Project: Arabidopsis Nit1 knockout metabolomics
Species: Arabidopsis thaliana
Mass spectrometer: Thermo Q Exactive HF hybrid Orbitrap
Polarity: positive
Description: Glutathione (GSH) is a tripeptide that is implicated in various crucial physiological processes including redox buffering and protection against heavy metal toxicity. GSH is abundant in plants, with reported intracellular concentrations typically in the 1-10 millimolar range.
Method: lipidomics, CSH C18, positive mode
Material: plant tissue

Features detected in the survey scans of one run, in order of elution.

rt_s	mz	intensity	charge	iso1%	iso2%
35	251.164	6.6e5	-	-	-
36	291.196	2.2e6	1	22	-
36	404.207	1.3e6	-	-	-
36	432.238	9.6e5	1	20	-
36	237.069	8.9e5	-	-	-
36	387.181	8.1e5	-	-	-
36	337.199	6.5e5	-	-	-
36	336.253	5.7e5	-	-	-
36	181.122	1.8e6	1	14	-
36	272.222	1.1e6	-	-	-
36	254.212	5.4e5	-	-	-
36	199.133	5.0e5	-	-	-
36	307.206	4.8e5	-	-	-
37	130.159	2.5e6	-	-	-
37	192.138	1.1e6	1	13	-
37	255.159	1.0e6	1	17	-
37	272.186	9.0e5	-	-	-
37	300.217	5.3e5	-	-	-
37	367.275	4.7e5	-	-	-
37	400.130	1.1e6	1	23	-
37	364.270	6.7e5	-	-	-
37	343.296	3.6e6	1	21	-
37	229.069	8.4e5	-	-	-
37	365.277	5.4e5	-	-	-
37	460.270	4.9e5	-	-	-
38	415.212	5.9e5	-	-	-
38	149.024	2.8e6	-	-	-
38	248.114	7.1e5	-	-	-
38	160.076	4.8e5	-	-	-
38	214.106	4.6e5	-	-	-
39	275.201	3.6e6	1	17	10
39	327.008	2.6e6	1	12	88
39	340.249	1.6e6	1	18	-
39	257.190	1.6e6	1	22	-
39	244.170	8.9e5	-	-	-
39	368.280	7.7e5	1	24	-
39	331.002	7.6e5	-	-	-
39	374.063	6.8e5	-	-	-
39	158.154	6.7e5	-	-	-
39	372.066	5.5e5	-	-	-
39	233.112	4.7e5	-	-	-
39	225.196	3.1e6	1	12	-
39	232.108	1.6e6	-	-	-
40	1049.076	4.6e6	2	119	-
40	1048.825	1.9e6	-	-	-
40	294.228	6.6e5	-	-	-
40	1052.830	7.9e5	2	71	-
40	1052.579	6.6e5	2	133	-
41	271.170	1.6e6	1	23	-
41	453.168	1.4e6	1	24	-
41	437.194	1.2e6	1	30	-
41	301.285	1.1e6	1	24	-
41	502.317	1.1e6	1	33	-
41	271.144	1.0e6	-	-	-
41	459.249	6.2e5	-	-	-
41	281.139	6.1e5	-	-	-
42	172.170	9.7e5	-	-	-
43	256.227	1.3e6	1	20	-
43	209.154	5.9e5	-	-	-
43	275.201	5.7e5	-	-	-
43	387.193	7.8e5	-	-	-
43	244.206	5.9e5	-	-	-
43	359.183	4.6e5	-	-	-
44	363.262	1.5e6	-	-	-
44	428.385	1.3e6	-	-	-
44	343.227	1.4e6	1	27	-
44	420.275	6.7e5	1	31	-
44	228.269	5.3e5	-	-	-
44	214.252	4.2e6	-	-	-
44	316.285	3.1e6	1	19	-
44	361.343	2.2e6	-	-	-
44	298.274	1.1e6	-	-	-
45	509.273	3.9e6	1	29	-
45	504.317	3.4e6	1	29	-
45	532.349	1.6e6	-	-	-
45	325.238	1.3e6	-	-	-
45	525.247	9.3e5	-	-	-
45	372.275	8.1e5	-	-	-
45	227.201	7.5e5	-	-	-
45	149.060	6.7e5	-	-	-
45	360.181	5.1e5	-	-	-
45	277.180	5.1e5	-	-	-
45	338.268	3.1e6	1	20	-
45	519.328	2.7e6	-	-	-
45	348.326	2.0e6	-	-	-
45	181.122	1.4e6	1	12	-
45	219.174	1.2e6	-	-	-
45	245.117	1.1e6	-	-	-
45	315.193	9.0e5	-	-	-
45	358.295	8.6e5	-	-	-
45	831.451	7.8e5	1	44	-
45	275.201	7.6e5	-	-	-
45	633.416	7.5e5	1	43	-
45	237.185	7.0e5	-	-	-
45	615.405	7.0e5	1	41	-
45	313.238	6.9e5	-	-	-
45	292.227	6.8e5	-	-	-
45	295.227	6.8e5	-	-	-
45	332.280	6.7e5	-	-	-
45	357.147	6.6e5	1	16	-
45	833.467	6.5e5	-	-	-
45	383.258	6.4e5	-	-	-
45	365.248	6.3e5	-	-	-
45	330.264	6.3e5	-	-	-
45	690.435	5.9e5	-	-	-
45	360.311	5.6e5	-	-	-
45	435.290	4.8e5	1	30	-
45	270.243	4.7e5	-	-	-
46	350.255	8.1e5	-	-	-
46	149.024	2.8e6	-	-	-
49	131.129	2.3e6	-	-	-
50	293.211	1.7e6	-	-	-
50	338.269	5.8e5	1	21	-
52	221.117	8.4e5	1	14	-
52	277.180	6.0e5	1	19	-
53	322.238	7.9e5	1	21	-
53	279.102	5.0e5	1	23	-
53	294.207	4.7e5	-	-	-
53	599.410	1.5e6	1	46	9
53	373.253	4.7e5	1	29	-
54	327.078	8.3e5	1	20	-
54	255.178	7.3e5	1	23	5
54	391.263	5.6e5	1	34	-
54	518.325	1.7e6	1	29	7
54	259.148	5.8e5	1	14	-
54	244.227	5.0e5	1	15	-
58	149.024	3.0e6	-	-	-
58	327.232	1.6e6	1	23	-
58	316.285	9.4e5	1	18	-
58	371.163	8.3e5	-	-	-
58	309.221	5.4e5	1	19	-
58	316.227	5.7e5	1	22	-
59	304.300	4.4e6	1	20	2
59	131.129	1.2e6	-	-	-
60	200.201	1.6e6	1	13	-
60	294.207	9.0e5	1	17	-
60	268.264	2.8e6	1	19	-
61	308.256	2.7e6	1	17	-
61	267.186	2.0e6	1	10	-
62	422.374	9.0e5	1	29	-
62	344.186	3.4e6	1	22	-
62	316.155	3.2e6	1	19	-
62	299.128	2.2e6	1	17	-
62	321.110	2.2e6	1	20	-
63	267.172	1.4e6	1	14	-
63	367.246	5.4e5	1	19	-
63	520.340	4.2e6	1	27	5
63	537.304	1.7e6	1	29	6
63	341.094	1.4e6	1	23	-
63	532.349	1.0e6	1	31	-
63	386.152	5.6e5	-	-	-
64	256.300	1.3e6	1	19	-
65	383.258	1.9e6	1	26	4
65	271.227	7.8e5	1	18	-
65	478.293	7.4e5	1	27	-
66	599.410	4.4e6	1	43	11
66	286.238	6.4e5	1	18	-
66	242.284	6.3e5	1	15	-
67	335.126	5.2e6	1	20	4
67	351.100	1.2e6	1	17	-
67	400.249	4.7e5	-	-	-
67	318.301	3.5e6	1	19	-
67	205.086	2.6e6	1	13	-
67	150.027	8.4e5	-	-	-
67	340.283	4.8e5	-	-	-
69	613.411	2.3e6	1	38	-
69	820.522	1.7e6	1	45	17
69	268.194	2.2e6	-	-	-
69	466.293	8.3e5	1	24	-
69	184.100	8.2e5	1	18	-
69	775.464	5.7e5	1	54	17
69	214.074	5.0e5	-	-	-
69	185.108	4.9e5	-	-	-
70	258.279	5.0e5	-	-	-
70	478.293	9.5e5	1	27	-
71	385.179	4.9e5	1	24	-
71	357.300	5.4e5	1	19	-
72	444.309	3.7e6	1	24	-
72	486.356	2.2e6	1	23	-
72	421.233	1.6e6	1	23	-
72	500.372	7.0e5	1	18	-
72	397.293	6.2e5	1	22	-
72	342.168	5.3e5	-	-	-
72	366.264	2.4e6	1	25	-
72	265.144	8.1e5	-	-	-
72	209.081	7.5e5	-	-	-
72	191.070	6.7e5	-	-	-
72	190.050	6.1e5	-	-	-
73	317.115	5.0e6	1	19	8
73	409.274	3.5e6	1	30	-
73	141.001	3.2e6	-	-	-
73	121.029	1.0e6	-	-	-
73	323.197	9.2e5	-	-	-
73	167.034	5.0e5	-	-	-
73	352.249	4.6e5	-	-	-
73	130.159	3.6e6	-	-	-
74	674.440	2.2e6	1	37	8
74	247.227	1.2e6	1	11	-
74	264.253	5.4e5	-	-	-
74	163.133	1.5e6	-	-	-
